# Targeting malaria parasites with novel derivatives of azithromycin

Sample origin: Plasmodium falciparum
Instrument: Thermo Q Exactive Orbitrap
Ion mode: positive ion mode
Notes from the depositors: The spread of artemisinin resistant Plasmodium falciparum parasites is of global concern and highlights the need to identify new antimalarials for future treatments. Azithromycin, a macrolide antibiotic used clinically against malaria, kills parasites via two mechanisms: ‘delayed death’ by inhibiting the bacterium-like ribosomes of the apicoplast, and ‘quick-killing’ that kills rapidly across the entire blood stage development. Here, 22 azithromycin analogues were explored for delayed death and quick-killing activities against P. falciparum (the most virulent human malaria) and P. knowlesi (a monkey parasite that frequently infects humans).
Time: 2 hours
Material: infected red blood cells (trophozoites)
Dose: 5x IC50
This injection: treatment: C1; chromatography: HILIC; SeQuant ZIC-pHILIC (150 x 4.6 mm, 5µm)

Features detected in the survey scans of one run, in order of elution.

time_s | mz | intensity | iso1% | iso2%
704 | 499.828 | 4.3e4 | - | -
704 | 854.294 | 3.0e4 | - | -
704 | 296.052 | 3.0e4 | - | -
705 | 236.149 | 1.0e5 | - | -
705 | 979.766 | 8.9e4 | - | -
705 | 592.830 | 4.3e4 | - | -
705 | 833.785 | 3.9e4 | - | -
705 | 1209.732 | 3.6e4 | - | -
705 | 698.542 | 3.5e4 | - | -
706 | 873.803 | 1.4e5 | - | -
706 | 495.883 | 6.0e4 | - | -
706 | 187.144 | 2.5e4 | - | -
706 | 100.039 | 2.4e4 | - | -
706 | 156.102 | 2.3e4 | - | -
706 | 1095.404 | 2.3e4 | - | -
706 | 252.144 | 2.3e4 | - | -
707 | 1200.718 | 4.3e4 | - | -
707 | 114.055 | 3.9e4 | - | -
707 | 633.850 | 3.7e4 | - | -
707 | 636.793 | 3.0e4 | - | -
708 | 938.277 | 3.9e4 | - | -
708 | 212.013 | 3.7e4 | - | -
708 | 293.136 | 3.6e4 | - | -
708 | 362.085 | 3.3e4 | - | -
709 | 927.286 | 6.1e4 | - | -
709 | 559.857 | 5.6e4 | - | -
709 | 948.107 | 4.5e4 | - | -
709 | 177.087 | 4.2e4 | - | -
709 | 706.340 | 4.2e4 | - | -
709 | 1074.737 | 4.1e4 | - | -
709 | 327.008 | 3.8e4 | - | -
709 | 435.855 | 3.8e4 | - | -
710 | 1125.749 | 5.7e4 | - | -
710 | 167.053 | 3.0e4 | - | -
711 | 218.113 | 9.2e4 | - | -
711 | 453.277 | 6.1e4 | - | -
711 | 1200.710 | 4.8e4 | - | -
711 | 188.032 | 3.9e4 | - | -
711 | 148.097 | 3.6e4 | - | -
711 | 128.071 | 3.6e4 | - | -
711 | 748.828 | 3.5e4 | - | -
711 | 365.207 | 3.4e4 | - | -
711 | 115.123 | 2.8e4 | - | -
712 | 158.154 | 8.6e4 | - | -
712 | 1105.739 | 6.8e4 | - | -
712 | 212.068 | 6.7e4 | - | -
712 | 340.204 | 4.9e4 | - | -
712 | 223.634 | 4.7e4 | - | -
712 | 940.778 | 4.4e4 | - | -
712 | 183.065 | 4.1e4 | - | -
712 | 133.073 | 3.8e4 | - | -
712 | 856.796 | 3.3e4 | - | -
712 | 203.107 | 2.9e4 | - | -
712 | 244.079 | 2.6e4 | - | -
712 | 920.114 | 2.6e4 | - | -
712 | 210.196 | 2.5e4 | - | -
712 | 277.180 | 2.4e4 | - | -
712 | 106.086 | 2.4e4 | - | -
713 | 948.767 | 5.9e4 | - | -
713 | 916.294 | 3.8e4 | - | -
713 | 212.174 | 3.6e4 | - | -
713 | 1200.053 | 3.4e4 | - | -
713 | 453.429 | 2.9e4 | - | -
714 | 178.123 | 1.2e5 | - | -
714 | 696.819 | 5.8e4 | - | -
714 | 139.073 | 5.0e4 | - | -
714 | 1095.746 | 4.3e4 | - | -
714 | 213.178 | 3.6e4 | - | -
715 | 581.837 | 4.8e4 | - | -
715 | 224.100 | 4.1e4 | - | -
715 | 675.339 | 3.8e4 | - | -
715 | 433.884 | 3.6e4 | - | -
715 | 352.755 | 3.5e4 | - | -
716 | 727.820 | 1.1e5 | - | -
716 | 400.244 | 8.7e4 | - | -
716 | 1220.723 | 8.4e4 | - | -
716 | 475.873 | 5.8e4 | - | -
716 | 178.107 | 5.6e4 | - | -
716 | 528.855 | 4.3e4 | - | -
717 | 570.848 | 1.3e5 | - | -
717 | 212.056 | 1.3e5 | - | -
717 | 212.123 | 6.9e4 | - | -
717 | 780.803 | 5.7e4 | - | -
717 | 375.763 | 5.5e4 | - | -
717 | 517.865 | 4.9e4 | - | -
717 | 250.119 | 4.9e4 | - | -
717 | 686.330 | 3.7e4 | - | -
717 | 633.347 | 3.5e4 | - | -
717 | 664.850 | 2.8e4 | - | -
717 | 502.676 | 2.3e4 | - | -
718 | 212.129 | 1.1e5 | - | -
718 | 453.893 | 3.3e4 | - | -
718 | 580.366 | 3.0e4 | 58 | -
719 | 844.773 | 3.2e4 | - | -
720 | 288.203 | 1.4e5 | - | -
720 | 312.217 | 3.2e4 | - | -
721 | 104.071 | 1.2e5 | - | -
721 | 340.294 | 4.5e4 | - | -
721 | 1273.702 | 3.7e4 | - | -
721 | 1011.765 | 3.5e4 | - | -
